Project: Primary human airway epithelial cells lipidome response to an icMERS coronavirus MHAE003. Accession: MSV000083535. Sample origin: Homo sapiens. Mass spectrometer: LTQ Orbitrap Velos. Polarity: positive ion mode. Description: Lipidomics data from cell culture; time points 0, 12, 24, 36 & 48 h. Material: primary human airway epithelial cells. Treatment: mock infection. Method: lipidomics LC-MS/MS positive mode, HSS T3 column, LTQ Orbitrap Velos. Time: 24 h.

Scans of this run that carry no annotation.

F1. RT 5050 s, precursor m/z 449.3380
mass = 141.182; 280.322; 308.377; 309.294; 349.259; 364.435; 366.325; 369.801; 389.314; 390.436; 391.405; 405.452; 431.525; 432.440; 433.275; 435.960
Int. = 6; 4; 6; 8; 6; 19; 4; 6; 29; 7; 17; 4; 100; 28; 16; 6

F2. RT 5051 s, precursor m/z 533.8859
mass = 180.141; 310.369; 311.341; 341.346; 346.159; 371.440; 403.486; 415.036; 417.660; 449.250; 451.188; 458.434; 462.660; 472.498; 473.454; 474.372; 475.443; 476.411; 477.582; 489.671; 490.446; 491.539; 492.386; 499.587; 515.569; 516.530; 517.574; 525.158
Int. = 6; 6; 9; 7; 6; 6; 12; 6; 6; 25; 6; 8; 10; 6; 26; 31; 17; 39; 9; 11; 7; 18; 16; 7; 100; 96; 36; 11

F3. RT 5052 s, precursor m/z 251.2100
mass = 117.112; 123.121; 124.154; 139.151; 154.163; 154.806; 179.231; 180.218; 191.233; 193.243; 194.223; 195.240; 209.234; 233.247
Int. = 4; 5; 26; 15; 100; 13; 29; 12; 16; 13; 39; 5; 6; 53

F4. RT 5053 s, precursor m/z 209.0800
mass = 149.026; 166.201; 167.212; 191.125; 191.950
Int. = 55; 6; 31; 100; 18

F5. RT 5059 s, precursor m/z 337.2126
mass = 111.053; 125.123; 179.105; 191.231; 191.866; 197.228; 241.188; 249.283; 251.817; 253.305; 273.210; 275.296; 296.150; 305.368; 310.099; 318.214; 320.370
Int. = 14; 23; 20; 11; 8; 8; 9; 16; 25; 14; 10; 15; 8; 13; 18; 13; 100

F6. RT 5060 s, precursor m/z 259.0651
mass = 98.126; 118.935; 128.154; 129.101; 143.068; 157.025; 162.107; 162.898; 174.223; 175.221; 179.233; 183.236; 185.219; 187.195; 196.187; 198.234; 199.223; 200.167; 201.111; 203.260; 212.248; 216.266; 217.187; 223.180; 227.268; 229.221; 231.231; 242.277
Int. = 8; 7; 6; 10; 5; 5; 100; 16; 10; 19; 7; 6; 84; 9; 10; 23; 53; 41; 22; 16; 7; 9; 28; 9; 12; 52; 19; 24

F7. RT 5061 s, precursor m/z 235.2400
mass = 122.099; 136.170; 139.186; 147.168; 175.171; 176.057; 178.190; 179.180; 193.122; 194.121; 199.053; 207.208; 217.218; 218.177
Int. = 7; 30; 6; 7; 48; 10; 100; 10; 94; 15; 5; 13; 72; 34

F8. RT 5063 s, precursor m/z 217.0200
mass = 59.090; 117.058; 155.144; 156.204; 157.126; 158.039; 173.160; 175.223; 176.118; 181.035; 189.231; 199.252; 200.098
Int. = 6; 12; 15; 20; 100; 29; 17; 10; 12; 4; 16; 72; 9

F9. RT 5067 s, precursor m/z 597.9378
mass = 351.358; 385.440; 410.691; 422.216; 428.015; 452.530; 454.457; 457.412; 478.387; 490.543; 499.684; 512.711; 513.484; 516.271; 537.705; 538.640; 539.547; 540.613; 554.425; 556.614; 561.524; 562.706; 563.594; 579.522; 580.732; 581.731; 583.532; 589.286
Int. = 12; 9; 12; 9; 9; 12; 10; 14; 9; 8; 12; 31; 66; 8; 55; 16; 20; 30; 13; 10; 16; 28; 14; 92; 100; 97; 9; 8

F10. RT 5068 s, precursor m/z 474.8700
mass = 109.102; 122.957; 228.049; 254.756; 288.912; 289.089; 300.910; 306.920; 311.296; 357.148; 362.170; 362.188; 421.064; 433.730; 435.051; 441.500
Int. = 33; 24; 23; 22; 54; 28; 100; 36; 19; 61; 26; 26; 23; 20; 26; 20

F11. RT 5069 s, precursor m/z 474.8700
mass = 227.159; 332.280; 343.331; 351.679; 357.236; 358.381; 359.404; 371.018; 373.246; 389.313; 390.153; 400.444; 414.357; 415.264; 416.448; 417.425; 418.349; 419.423; 431.345; 432.306; 434.325; 438.466; 439.458; 440.420; 456.530; 457.459; 458.354; 467.977
Int. = 10; 8; 10; 8; 12; 21; 8; 8; 10; 32; 31; 8; 30; 36; 13; 40; 71; 79; 10; 11; 9; 13; 12; 7; 92; 100; 52; 18

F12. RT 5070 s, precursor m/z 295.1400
mass = 196.230; 197.177; 238.295; 239.232; 277.330
Int. = 38; 5; 100; 10; 66

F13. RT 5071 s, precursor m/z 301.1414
mass = 130.139; 133.178; 171.143; 177.814; 179.093; 202.212; 215.235; 223.237; 226.228; 227.273; 232.293; 240.211; 241.278; 242.276; 243.280; 244.303; 245.186; 256.298; 259.216; 283.267; 284.306; 285.340
Int. = 4; 10; 6; 7; 5; 13; 14; 10; 9; 11; 5; 58; 72; 7; 19; 12; 45; 6; 12; 100; 30; 13

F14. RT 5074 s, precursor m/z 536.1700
mass = 149.045; 167.055; 221.084; 223.063; 239.095; 281.051; 299.062; 302.909; 320.919; 322.915; 341.018; 344.976; 358.844; 359.029; 415.037; 417.857; 434.860; 451.863; 476.758; 476.870; 503.108
Int. = 43; 16; 10; 9; 6; 54; 100; 5; 10; 6; 6; 14; 7; 15; 55; 31; 6; 8; 4; 53; 7

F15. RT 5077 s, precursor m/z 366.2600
mass = 98.982; 154.146; 281.304; 293.362; 307.205; 310.366; 322.223; 324.327; 348.416; 349.347; 357.048
Int. = 4; 16; 5; 6; 17; 5; 4; 7; 100; 50; 5

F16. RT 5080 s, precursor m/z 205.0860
mass = 109.128; 121.127; 136.931; 145.084; 149.106; 149.860; 161.192; 163.210; 164.093; 165.021; 186.209; 187.202
Int. = 8; 11; 6; 6; 64; 6; 8; 68; 6; 8; 10; 100

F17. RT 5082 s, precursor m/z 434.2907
mass = 98.984; 106.134; 106.915; 122.102; 132.128; 133.981; 149.107; 162.009; 178.028; 179.032; 208.953; 210.950; 256.146; 260.958; 350.137; 362.208; 394.716
Int. = 100; 5; 8; 5; 5; 6; 5; 11; 12; 8; 8; 18; 5; 6; 5; 6; 6

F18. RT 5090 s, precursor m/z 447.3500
mass = 141.057; 149.002; 271.799; 288.727; 289.359; 307.369; 331.774; 362.148; 363.029; 430.415; 431.298
Int. = 68; 6; 4; 37; 100; 37; 4; 5; 5; 17; 56

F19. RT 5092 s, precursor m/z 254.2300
mass = 114.125; 122.138; 152.078; 154.175; 178.213; 182.933; 194.241; 212.192; 226.282; 237.289
Int. = 5; 4; 40; 30; 27; 10; 56; 25; 4; 100

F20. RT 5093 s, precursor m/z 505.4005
mass = 213.001; 229.272; 283.283; 297.355; 333.293; 347.430; 362.169; 387.389; 389.437; 391.324; 403.282; 413.455; 415.483; 417.308; 420.245; 421.276; 443.466; 445.478; 446.453; 447.448; 451.486; 458.297; 459.428; 463.507; 464.464; 488.539; 489.364; 497.145
Int. = 14; 12; 13; 13; 24; 17; 11; 17; 15; 11; 12; 14; 9; 27; 42; 32; 16; 76; 32; 74; 9; 16; 15; 28; 29; 100; 11; 54

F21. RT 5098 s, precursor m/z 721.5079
mass = 184.171; 387.352; 409.092; 460.113; 527.571; 553.423; 594.457; 595.515; 597.683; 605.852; 606.652; 623.731; 635.422; 636.502; 637.386; 645.651; 660.734; 661.625; 662.994; 663.821; 671.037; 675.612; 677.769; 679.755; 686.132; 703.018; 703.784; 704.807
Int. = 44; 15; 10; 11; 14; 11; 10; 79; 42; 14; 13; 16; 11; 75; 23; 18; 16; 41; 19; 19; 15; 20; 22; 17; 21; 43; 100; 58

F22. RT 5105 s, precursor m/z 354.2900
mass = 103.119; 118.127; 175.143; 337.340
Int. = 100; 42; 79; 53

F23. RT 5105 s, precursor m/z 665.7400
mass = 352.394; 353.397; 356.389; 360.839; 419.853; 478.865; 646.723; 647.727; 665.737
Int. = 14; 4; 2; 1; 2; 2; 7; 5; 100

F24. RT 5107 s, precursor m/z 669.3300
mass = 95.085; 146.981; 240.269; 283.263; 284.267; 295.299; 311.295; 312.297; 340.003; 360.839; 361.845; 394.846; 417.301; 435.844; 436.034; 453.854; 492.791; 507.773; 508.776; 509.795; 525.786; 550.794; 552.608; 552.863; 566.792; 570.872; 609.808; 610.811
Int. = 8; 7; 7; 57; 14; 10; 59; 11; 14; 21; 7; 8; 7; 11; 8; 21; 10; 15; 11; 17; 50; 50; 40; 35; 29; 27; 100; 20

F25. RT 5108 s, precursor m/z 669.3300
mass = 436.180; 535.030; 550.976; 552.007; 552.794; 553.906; 566.945; 584.632; 609.213; 610.082; 611.014; 611.638; 633.911; 650.964; 651.752; 652.567
Int. = 25; 14; 28; 6; 100; 5; 5; 9; 15; 12; 9; 5; 4; 13; 18; 25

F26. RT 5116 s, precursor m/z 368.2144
mass = 132.149; 350.350
Int. = 100; 17

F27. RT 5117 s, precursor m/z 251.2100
mass = 154.186; 154.984; 191.237; 192.165; 233.285
Int. = 100; 10; 12; 5; 37

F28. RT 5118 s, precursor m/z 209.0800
mass = 149.082; 167.117; 168.190; 191.238
Int. = 59; 34; 5; 100

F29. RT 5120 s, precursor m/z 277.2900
mass = 108.147; 126.972; 132.171; 132.935; 147.001; 155.127; 165.064; 189.200; 193.003; 203.249; 218.101; 219.201; 221.282; 231.148; 234.105; 235.178; 237.240; 249.292; 260.256
Int. = 6; 4; 100; 15; 16; 5; 5; 5; 10; 13; 9; 33; 14; 13; 11; 21; 6; 7; 24

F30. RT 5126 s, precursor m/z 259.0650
mass = 146.909; 155.203; 156.093; 157.194; 160.945; 162.150; 174.112; 183.151; 185.179; 186.137; 195.201; 199.198; 201.218; 213.240; 216.237; 217.235; 239.115; 240.256; 241.272
Int. = 10; 12; 7; 14; 11; 76; 9; 4; 100; 7; 6; 63; 43; 10; 16; 55; 4; 52; 96

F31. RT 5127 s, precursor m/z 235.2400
mass = 118.153; 132.153; 175.199; 178.215; 193.137; 217.224; 218.079
Int. = 100; 10; 7; 14; 15; 14; 8

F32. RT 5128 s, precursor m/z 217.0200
mass = 115.141; 134.986; 138.178; 145.881; 157.164; 158.205; 161.122; 173.223; 174.211; 176.126; 180.034; 190.186; 199.207
Int. = 19; 6; 7; 5; 100; 26; 10; 28; 7; 23; 5; 9; 48

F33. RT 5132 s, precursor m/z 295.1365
mass = 140.145; 141.155; 151.124; 156.886; 167.069; 176.976; 203.225; 207.243; 219.262; 236.294; 249.301; 250.254; 251.722; 255.173; 279.178; 283.014
Int. = 100; 28; 17; 27; 7; 13; 22; 8; 19; 14; 33; 9; 25; 9; 34; 8

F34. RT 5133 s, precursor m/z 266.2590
mass = 126.142; 140.156; 154.172; 155.170; 166.206; 167.207; 168.069; 195.187; 206.186; 209.256; 210.156; 224.203; 231.229; 248.287; 249.229
Int. = 7; 18; 29; 8; 56; 87; 6; 12; 8; 100; 6; 5; 5; 34; 13

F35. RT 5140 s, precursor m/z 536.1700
mass = 149.045; 167.055; 221.084; 223.063; 239.095; 281.051; 299.062; 320.919; 341.017; 344.976; 358.844; 359.028; 415.036; 417.857; 434.861; 451.863; 476.758; 476.870; 503.107
Int. = 41; 17; 10; 9; 6; 52; 100; 8; 7; 14; 5; 15; 48; 23; 4; 6; 5; 41; 6

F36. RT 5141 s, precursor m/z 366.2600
mass = 90.973; 93.891; 106.915; 109.101; 116.871; 117.947; 127.127; 146.055; 154.121; 170.122; 207.053; 208.155; 221.081; 268.300; 284.296; 348.211
Int. = 18; 23; 32; 57; 19; 18; 18; 17; 100; 17; 18; 18; 23; 49; 71; 33

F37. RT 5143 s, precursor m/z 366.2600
mass = 154.200; 175.158; 216.095; 238.240; 240.226; 259.319; 281.301; 282.301; 308.370; 309.233; 324.385; 348.411; 350.320; 351.088
Int. = 9; 5; 5; 8; 6; 5; 13; 11; 33; 15; 14; 100; 9; 6

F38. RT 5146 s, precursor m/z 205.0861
mass = 95.062; 147.007; 149.163; 163.112; 164.059; 187.190; 188.230
Int. = 5; 8; 82; 100; 13; 29; 13

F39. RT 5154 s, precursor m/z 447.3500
mass = 141.141; 288.173; 289.228; 307.287; 362.051; 363.322; 389.417; 390.463; 411.502; 429.477; 430.345; 431.261
Int. = 68; 7; 100; 43; 5; 4; 7; 5; 7; 30; 8; 61

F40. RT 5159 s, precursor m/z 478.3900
mass = 304.904; 322.915; 359.842; 360.839; 418.856; 419.853; 437.862
Int. = 15; 35; 5; 31; 23; 100; 4

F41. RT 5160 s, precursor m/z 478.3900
mass = 270.244; 277.337; 310.343; 327.394; 335.384; 347.283; 357.287; 361.096; 362.151; 393.331; 394.284; 413.052; 414.487; 415.326; 418.314; 419.181; 420.467; 434.514; 437.434; 442.070; 443.332; 460.368; 461.356; 462.268; 462.923
Int. = 5; 5; 5; 5; 6; 9; 5; 34; 9; 51; 6; 5; 5; 6; 29; 45; 53; 10; 4; 17; 12; 100; 84; 9; 5

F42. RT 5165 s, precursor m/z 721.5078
mass = 184.105; 185.059; 465.112; 533.751; 574.418; 578.667; 580.799; 595.695; 596.541; 597.718; 607.664; 617.228; 623.687; 631.620; 634.722; 636.304; 637.174; 660.950; 661.632; 663.406; 676.804; 677.739; 679.847; 685.675; 693.660; 702.919; 703.739; 704.704
Int. = 79; 19; 17; 18; 16; 18; 21; 70; 19; 62; 15; 20; 25; 14; 15; 21; 28; 19; 27; 36; 18; 15; 16; 36; 22; 33; 100; 56

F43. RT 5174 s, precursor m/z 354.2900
mass = 103.084; 118.129; 175.127; 337.356
Int. = 100; 45; 77; 46

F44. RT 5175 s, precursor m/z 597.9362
mass = 299.362; 371.398; 401.445; 427.820; 455.261; 495.130; 495.814; 509.595; 512.469; 513.453; 520.616; 522.311; 523.567; 535.283; 537.546; 538.270; 539.146; 540.437; 553.569; 554.457; 561.786; 562.627; 565.825; 570.040; 579.018; 579.717; 580.630; 581.670
Int. = 9; 13; 9; 9; 13; 9; 10; 16; 19; 57; 10; 9; 15; 15; 36; 64; 11; 38; 10; 11; 20; 17; 10; 10; 11; 92; 100; 74

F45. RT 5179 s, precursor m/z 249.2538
mass = 132.111; 231.290
Int. = 100; 7

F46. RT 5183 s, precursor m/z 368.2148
mass = 132.128; 351.432
Int. = 100; 13

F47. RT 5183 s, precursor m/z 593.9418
mass = 109.102; 110.861; 175.066; 185.053; 196.981; 212.204; 218.189; 250.222; 272.291; 282.317; 309.255; 309.326; 310.310; 327.337; 352.392; 414.129; 519.468; 576.653; 577.133
Int. = 9; 8; 9; 9; 11; 9; 11; 8; 9; 13; 10; 20; 100; 47; 10; 9; 10; 14; 31

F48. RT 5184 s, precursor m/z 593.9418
mass = 420.077; 473.988; 478.403; 509.440; 512.411; 533.473; 534.152; 535.429; 536.511; 548.632; 550.952; 575.733; 576.737; 577.588; 585.311
Int. = 15; 5; 4; 5; 4; 20; 100; 14; 9; 6; 9; 38; 69; 13; 24

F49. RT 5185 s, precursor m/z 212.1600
mass = 126.098; 126.874; 129.151; 179.085; 195.204; 195.824; 197.205
Int. = 100; 7; 8; 12; 48; 16; 6

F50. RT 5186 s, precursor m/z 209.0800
mass = 149.110; 152.181; 163.183; 191.216
Int. = 49; 18; 6; 100

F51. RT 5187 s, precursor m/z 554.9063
mass = 296.354; 313.312; 371.200; 383.314; 439.194; 450.874; 469.477; 470.442; 495.330; 496.366; 497.449; 509.494; 511.394; 512.465; 519.827; 525.336; 536.675; 537.688; 538.532; 546.940
Int. = 5; 8; 5; 4; 5; 5; 11; 29; 13; 5; 18; 6; 6; 5; 4; 6; 63; 100; 9; 5
